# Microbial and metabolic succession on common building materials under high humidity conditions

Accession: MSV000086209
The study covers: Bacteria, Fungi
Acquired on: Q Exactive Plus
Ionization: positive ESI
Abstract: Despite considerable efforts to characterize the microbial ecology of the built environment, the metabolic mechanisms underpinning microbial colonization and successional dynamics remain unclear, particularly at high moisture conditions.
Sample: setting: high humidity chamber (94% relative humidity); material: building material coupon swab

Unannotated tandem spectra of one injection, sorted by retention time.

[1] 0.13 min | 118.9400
m/z,abundance
56.943,6
59.050,3
72.938,34
78.998,16
90.948,19
91.055,100
92.058,3
97.008,12
102.013,15
118.943,11

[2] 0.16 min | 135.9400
m/z,abundance
56.943,6
59.050,4
72.938,20
73.065,100
74.068,9
74.953,6
89.060,19
90.948,23
107.049,3
118.942,11

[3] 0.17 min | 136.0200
m/z,abundance
56.943,24
72.938,48
73.065,100
74.069,14
74.953,14
89.060,13
90.025,8
90.948,64
118.943,13
136.021,74

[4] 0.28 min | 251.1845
m/z,abundance
59.050,37
98.984,5
101.060,8
120.057,12
130.966,3
149.023,100
162.100,4
177.055,4
194.940,19
212.951,4

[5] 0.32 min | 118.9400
m/z,abundance
56.943,3
72.938,18
73.065,3
78.997,11
90.948,14
91.055,100
97.008,10
100.112,4
102.013,14
118.943,10

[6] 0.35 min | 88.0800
m/z,abundance
56.966,5
61.029,46
70.066,22
72.045,9
88.076,100

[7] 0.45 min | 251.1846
m/z,abundance
59.050,40
87.045,3
98.984,6
101.060,5
113.935,3
120.057,17
149.023,100
177.055,4
194.941,11
233.190,3

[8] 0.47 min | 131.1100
m/z,abundance
72.938,100
73.065,17
85.065,2
86.060,2
88.005,4
90.948,29
113.964,84
115.964,2

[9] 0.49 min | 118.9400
m/z,abundance
56.943,9
59.931,3
72.938,33
78.998,13
90.948,23
91.054,100
97.008,10
100.112,3
102.013,14
118.943,11

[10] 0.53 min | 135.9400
m/z,abundance
56.943,6
72.920,2
72.938,15
73.065,100
74.062,3
74.069,5
74.953,5
89.060,21
90.948,24
118.943,12

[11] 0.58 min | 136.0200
m/z,abundance
56.943,30
72.938,46
73.065,100
74.069,7
74.953,24
89.060,18
90.948,63
91.055,5
118.943,21
136.021,64

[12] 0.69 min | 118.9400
m/z,abundance
56.943,4
57.070,2
72.938,23
78.998,9
90.948,17
91.055,100
97.008,4
100.113,3
102.013,5
118.943,4

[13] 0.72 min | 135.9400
m/z,abundance
56.943,11
59.050,3
72.938,28
73.065,100
74.069,8
74.953,10
89.060,21
90.948,34
107.050,2
118.943,15

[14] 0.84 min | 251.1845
m/z,abundance
59.050,30
98.984,10
101.060,5
120.057,18
149.023,100
150.168,3
176.984,3
177.054,6
194.941,12
227.819,3

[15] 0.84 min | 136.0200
m/z,abundance
56.943,33
72.938,71
73.065,100
74.069,16
74.953,32
78.898,6
89.060,27
90.948,61
118.943,32
136.021,73

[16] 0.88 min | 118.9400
m/z,abundance
56.943,9
72.938,26
75.026,3
78.997,10
90.948,15
91.055,100
97.008,5
100.112,5
102.013,6
118.943,6

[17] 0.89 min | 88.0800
m/z,abundance
56.965,7
61.029,100
70.066,24
72.045,30

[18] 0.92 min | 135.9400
m/z,abundance
56.943,14
59.050,3
72.938,32
73.065,100
74.069,7
74.953,10
89.060,21
90.948,38
107.049,2
118.942,18

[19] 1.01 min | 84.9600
m/z,abundance
56.965,100
57.034,2
67.017,3
67.055,4
69.034,3
84.960,34

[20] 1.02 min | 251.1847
m/z,abundance
59.050,17
84.960,21
149.023,47
158.928,19
176.934,14
186.922,47
204.932,35
214.917,86
222.940,13
232.926,100

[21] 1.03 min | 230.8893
m/z,abundance
84.960,100
111.044,18
113.964,34
145.017,44
163.028,49
177.096,18
191.023,37
191.059,38
203.112,89
208.955,50

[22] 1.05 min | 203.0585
m/z,abundance
84.960,79
98.976,21
103.024,18
117.980,13
129.039,15
145.017,16
161.012,19
163.027,23
175.081,100
193.092,12

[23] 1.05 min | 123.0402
m/z,abundance
56.965,15
68.983,27
70.013,15
79.018,37
86.993,100
87.994,9
88.023,13
100.024,4
105.003,70
106.004,7

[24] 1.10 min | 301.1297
m/z,abundance
84.960,100
198.889,64
214.918,19
215.902,19
216.900,86
218.910,19
234.910,17
236.920,15
242.879,23
260.889,47

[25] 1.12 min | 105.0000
m/z,abundance
56.965,9
68.983,57
69.983,4
84.015,2
84.960,3
86.993,100
87.994,7
91.023,2
95.049,2
105.003,40

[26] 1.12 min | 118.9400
m/z,abundance
56.965,36
60.958,20
72.938,26
82.014,100
83.015,46
84.012,28
91.054,15
100.024,87
101.025,47
102.022,30

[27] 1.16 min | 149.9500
m/z,abundance
68.983,33
82.014,49
84.960,20
86.993,50
100.025,28
105.004,15
110.009,84
114.988,25
128.019,100
132.998,39

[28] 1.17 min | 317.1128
m/z,abundance
84.960,66
186.923,38
196.891,28
214.901,33
214.918,100
230.892,26
232.928,73
248.900,49
250.937,24
258.891,57

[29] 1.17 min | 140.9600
m/z,abundance
56.965,8
82.014,100
84.960,11
86.956,9
86.964,8
95.086,9
100.025,100
112.967,10
113.964,29
118.035,10

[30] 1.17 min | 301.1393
m/z,abundance
84.960,100
198.889,52
214.917,47
215.902,20
216.900,84
232.928,36
236.920,18
242.879,23
260.890,36
301.137,34

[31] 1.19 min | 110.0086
m/z,abundance
56.965,100
70.013,16
76.018,2
79.018,53
87.004,14
87.042,9
88.005,5
88.023,34
97.010,5

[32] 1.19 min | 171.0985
m/z,abundance
69.070,10
84.960,81
88.953,55
108.961,25
109.959,100
112.006,37
130.016,51
131.019,12
153.948,20
171.099,61

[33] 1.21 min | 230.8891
m/z,abundance
56.965,11
60.056,11
84.960,100
163.027,32
175.045,15
177.097,20
191.022,10
191.059,18
203.112,73
208.955,35

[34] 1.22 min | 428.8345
m/z,abundance
53.064,5
122.002,7
123.902,7
214.917,100
216.951,8
232.927,92
250.939,11
282.907,7

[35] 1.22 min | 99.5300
m/z,abundance
56.965,100
61.008,3
70.013,16
79.018,47
81.070,3
82.014,8
88.023,27

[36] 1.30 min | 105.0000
m/z,abundance
56.965,12
60.081,40
61.085,4
68.983,67
69.983,3
86.993,100
87.994,7
88.076,3
95.049,9
105.003,27

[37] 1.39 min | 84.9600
m/z,abundance
56.966,100
67.055,3
76.018,3
84.960,31

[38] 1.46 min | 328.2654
m/z,abundance
75.027,57
93.037,22
98.984,100
117.073,13
148.814,3
158.998,3
168.039,3
269.127,3
286.219,4
304.231,11

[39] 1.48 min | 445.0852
m/z,abundance
73.047,9
98.976,10
144.981,14
158.996,100
170.996,30
177.007,23
189.007,15
219.017,36
265.023,22
279.037,13

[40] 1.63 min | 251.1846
m/z,abundance
59.050,35
101.060,5
115.022,4
120.057,15
149.023,100
162.100,4
174.969,3
205.016,4
214.918,5
229.002,12

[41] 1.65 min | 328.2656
m/z,abundance
75.027,67
93.037,22
98.984,100
117.073,14
208.884,8
236.878,7
246.862,4
264.872,18
286.219,9
304.230,7

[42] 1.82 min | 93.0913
m/z,abundance
56.966,44
75.027,100
77.039,12
91.055,43

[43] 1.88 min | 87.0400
m/z,abundance
59.050,23
60.081,12
70.066,100

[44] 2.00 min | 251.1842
m/z,abundance
59.050,36
98.984,11
101.060,5
116.963,4
120.057,22
149.023,100
177.054,4
179.000,4
205.016,3
233.190,3

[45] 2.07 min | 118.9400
m/z,abundance
56.943,4
59.050,3
72.938,27
78.997,3
90.064,3
90.948,20
91.055,100
97.008,3
114.012,3
118.943,6

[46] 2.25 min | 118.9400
m/z,abundance
56.943,5
57.071,5
72.938,30
78.998,7
90.948,19
91.054,100
92.058,4
100.112,4
102.013,7
118.943,12

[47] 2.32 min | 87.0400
m/z,abundance
56.966,17
59.050,19
70.066,100
72.937,12

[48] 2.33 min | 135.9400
m/z,abundance
56.943,16
59.050,3
72.938,40
73.065,100
74.069,8
74.953,16
89.060,22
90.948,44
91.054,3
118.943,20

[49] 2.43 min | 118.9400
m/z,abundance
56.943,5
72.938,21
78.998,6
90.948,18
91.055,100
92.058,3
97.008,3
100.112,4
102.013,6
118.943,11

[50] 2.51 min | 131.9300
m/z,abundance
60.045,6
72.938,100
73.065,15
85.065,3
86.060,2
87.044,2
90.948,31
105.070,2
113.964,83
115.075,2

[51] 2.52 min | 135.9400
m/z,abundance
56.943,10
59.050,3
72.938,21
73.065,100
74.069,7
74.953,9
89.060,18
90.948,20
91.054,4
118.943,9

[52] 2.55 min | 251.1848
m/z,abundance
59.050,37
98.984,5
101.060,4
105.034,3
120.057,17
121.029,3
149.023,100
150.027,5
163.075,3
194.941,6

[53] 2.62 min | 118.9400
m/z,abundance
56.943,4
72.081,2
72.938,25
78.997,14
90.948,19
91.055,100
97.008,5
100.113,4
102.013,5
118.943,4

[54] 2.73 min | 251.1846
m/z,abundance
59.050,30
98.984,4
101.060,4
120.057,14
149.023,100
152.047,3
162.101,2
177.055,4
191.020,3
194.941,4

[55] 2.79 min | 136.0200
m/z,abundance
56.943,24
59.050,3
72.938,55
73.065,100
74.069,15
74.953,17
89.060,20
90.948,63
118.943,24
136.021,69

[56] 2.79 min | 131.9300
m/z,abundance
60.045,6
72.938,100
73.065,12
75.026,3
85.065,3
86.060,4
90.948,24
105.070,4
113.964,69
115.075,4

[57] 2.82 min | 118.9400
m/z,abundance
56.943,5
72.937,27
76.048,3
78.998,6
90.948,24
91.054,100
100.076,4
102.013,5
115.998,3
118.943,5

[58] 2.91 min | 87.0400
m/z,abundance
56.965,19
59.050,46
70.066,100

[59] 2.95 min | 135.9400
m/z,abundance
56.943,12
59.050,3
72.938,32
73.065,100
74.069,5
74.953,12
89.060,18
90.948,32
113.937,5
118.943,7

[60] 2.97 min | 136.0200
m/z,abundance
56.943,26
72.938,52
73.065,100
74.069,13
74.953,29
89.060,19
90.948,64
95.050,4
118.943,29
136.021,68

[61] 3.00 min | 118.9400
m/z,abundance
56.943,5
72.919,3
72.938,23
77.023,3
78.997,5
90.948,27
91.055,100
100.112,4
102.013,9
118.943,6

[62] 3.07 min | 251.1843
m/z,abundance
59.050,37
88.076,3
98.984,9
101.060,5
120.057,19
149.023,100
162.099,3
177.055,4
194.941,5
196.094,3

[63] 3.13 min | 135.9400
m/z,abundance
56.943,11
59.050,4
72.938,42
73.065,100
74.069,10
74.953,10
89.060,21
90.948,56
107.049,4
118.942,23

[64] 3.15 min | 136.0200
m/z,abundance
56.943,37
72.938,71
73.065,100
74.069,8
74.953,32
89.060,21
90.948,87
91.054,5
118.942,40
136.021,68

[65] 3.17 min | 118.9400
m/z,abundance
56.943,5
59.050,3
72.938,29
78.998,6
90.948,22
91.055,100
97.008,5
100.112,5
102.013,4
118.943,5

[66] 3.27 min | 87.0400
m/z,abundance
56.965,18
59.050,28
70.066,100
72.919,15

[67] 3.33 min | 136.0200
m/z,abundance
56.943,44
72.938,100
73.065,100
74.069,9
74.953,42
86.112,8
90.026,7
90.948,99
118.943,35
136.021,90

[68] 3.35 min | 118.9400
m/z,abundance
56.943,11
72.938,38
78.998,5
90.948,23
91.055,100
97.008,5
100.112,3
101.060,4
102.013,6
118.943,13

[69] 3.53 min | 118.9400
m/z,abundance
56.943,7
57.071,5
72.938,37
76.026,4
77.023,4
90.948,31
91.055,100
100.113,5
102.013,4
118.943,14

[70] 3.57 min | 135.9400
m/z,abundance
56.943,13
59.050,4
72.938,37
73.065,100
74.069,8
74.953,12
89.060,21
90.948,39
95.049,4
118.943,20

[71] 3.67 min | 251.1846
m/z,abundance
59.050,39
98.985,14
101.060,6
113.935,3
120.057,20
149.023,100
163.075,3
190.979,3
194.942,5
204.929,4

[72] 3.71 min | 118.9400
m/z,abundance
55.055,3
56.943,13
72.938,25
77.023,5
78.997,6
90.948,30
91.055,100
101.060,4
102.013,6
118.943,13

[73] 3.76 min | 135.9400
m/z,abundance
56.943,15
72.938,22
73.065,100
74.069,8
74.953,11
89.060,18
90.948,21
118.943,11

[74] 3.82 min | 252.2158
m/z,abundance
56.927,6
59.050,40
98.984,11
101.060,33
113.964,18
120.057,27
126.001,8
149.023,100
150.026,18

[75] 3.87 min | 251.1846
m/z,abundance
59.050,34
98.984,10
101.060,10
120.057,16
149.023,100
150.026,4
177.054,4
194.941,11
233.191,3
245.029,3

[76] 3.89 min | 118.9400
m/z,abundance
56.943,5
72.938,35
75.027,3
78.997,5
90.022,3
90.948,24
91.054,100
97.008,3
102.013,10
118.943,9

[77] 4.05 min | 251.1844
m/z,abundance
59.050,35
95.086,4
98.984,7
101.060,6
120.057,22
149.023,100
150.027,3
161.096,3
163.140,4
237.258,3

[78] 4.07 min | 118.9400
m/z,abundance
56.943,6
63.935,3
72.938,35
75.026,3
78.998,10
90.948,27
91.054,100
100.112,4
102.013,5
118.943,12

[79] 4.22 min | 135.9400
m/z,abundance
55.935,2
56.943,19
59.050,3
72.938,37
73.065,100
74.068,6
74.953,17
89.060,18
90.948,38
118.943,16

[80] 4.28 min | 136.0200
m/z,abundance
56.943,17
72.938,51
73.065,100
74.069,12
74.953,11
89.060,19
90.948,55
91.055,2
118.942,21
136.021,44

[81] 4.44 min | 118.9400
m/z,abundance
56.943,4
72.938,22
77.024,3
78.998,6
88.054,2
90.948,19
91.054,100
101.060,3
102.013,5
118.943,5

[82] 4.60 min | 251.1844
m/z,abundance
59.050,34
81.070,3
95.978,3
98.984,13
101.060,5
120.057,19
149.023,100
177.054,4
233.190,3

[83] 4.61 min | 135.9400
m/z,abundance
56.943,8
59.050,3
72.938,32
73.065,100
74.068,8
74.953,8
89.060,19
90.948,37
95.049,3
118.942,15

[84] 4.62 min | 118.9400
m/z,abundance
56.943,4
72.938,22
78.997,4
90.948,16
91.054,100
97.008,11
100.112,3
101.060,3
102.013,6
118.943,5

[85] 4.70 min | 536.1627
m/z,abundance
73.047,10
79.990,6
91.058,6
149.045,36
167.055,17
281.051,41
299.060,100
344.976,17
470.959,9
491.158,8

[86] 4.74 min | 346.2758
m/z,abundance
75.027,100
93.037,34
98.984,5
117.073,20
153.055,15
185.081,36
230.212,4
286.219,30
304.230,64
305.233,9

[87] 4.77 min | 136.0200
m/z,abundance
56.943,26
72.938,66
73.065,100
74.069,10
74.953,19
89.060,17
90.025,6
90.948,85
118.943,36
136.021,79

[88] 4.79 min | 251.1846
m/z,abundance
59.050,42
88.076,2
98.985,5
101.060,3
120.057,21
149.023,100
177.053,3
179.000,3
194.941,4
233.190,2

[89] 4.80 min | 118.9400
m/z,abundance
56.943,4
72.938,23
78.997,5
90.948,20
91.054,100
96.903,3
97.008,4
100.956,3
102.013,3
118.944,4

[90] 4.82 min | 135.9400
m/z,abundance
56.943,13
59.050,3
72.938,36
73.065,100
74.069,8
74.953,12
89.060,19
90.948,44
118.943,17

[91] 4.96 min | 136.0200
m/z,abundance
56.943,40
72.938,87
73.065,100
74.069,19
74.953,36
81.070,4
89.060,18
90.948,93
118.942,41
136.021,73

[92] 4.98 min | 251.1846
m/z,abundance
59.050,33
98.984,5
101.060,10
120.057,20
137.096,3
149.023,100
150.026,3
163.076,4
177.054,4
194.940,5

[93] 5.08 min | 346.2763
m/z,abundance
75.027,100
93.037,32
117.073,18
153.054,19
185.080,42
242.228,3
286.218,35
287.222,3
304.229,56
305.232,11

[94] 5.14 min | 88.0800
m/z,abundance
61.029,100
70.066,18
72.045,33
79.017,7

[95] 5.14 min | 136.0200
m/z,abundance
56.943,29
72.937,42
73.065,100
74.953,28
89.060,10
90.026,6
90.948,36
110.854,6
118.943,24
136.021,56

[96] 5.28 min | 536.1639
m/z,abundance
73.047,12
149.045,32
167.056,13
243.947,7
281.052,43
291.726,8
299.061,100
381.694,8
456.517,9

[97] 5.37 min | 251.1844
m/z,abundance
59.050,33
98.985,11
101.060,5
120.057,12
149.023,100
150.027,5
163.075,5
177.055,4
194.942,5
212.950,4

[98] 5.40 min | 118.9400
m/z,abundance
56.943,8
72.938,28
77.023,4
78.998,4
90.948,22
91.055,100
92.058,3
102.013,3
113.939,3
118.943,5

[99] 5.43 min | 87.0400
m/z,abundance
56.965,16
59.050,45
60.082,12
70.066,100

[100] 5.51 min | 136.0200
m/z,abundance
55.935,4
56.943,35
72.938,85
73.065,100
74.069,16
74.953,32
89.060,27
90.948,93
118.943,41
136.021,84
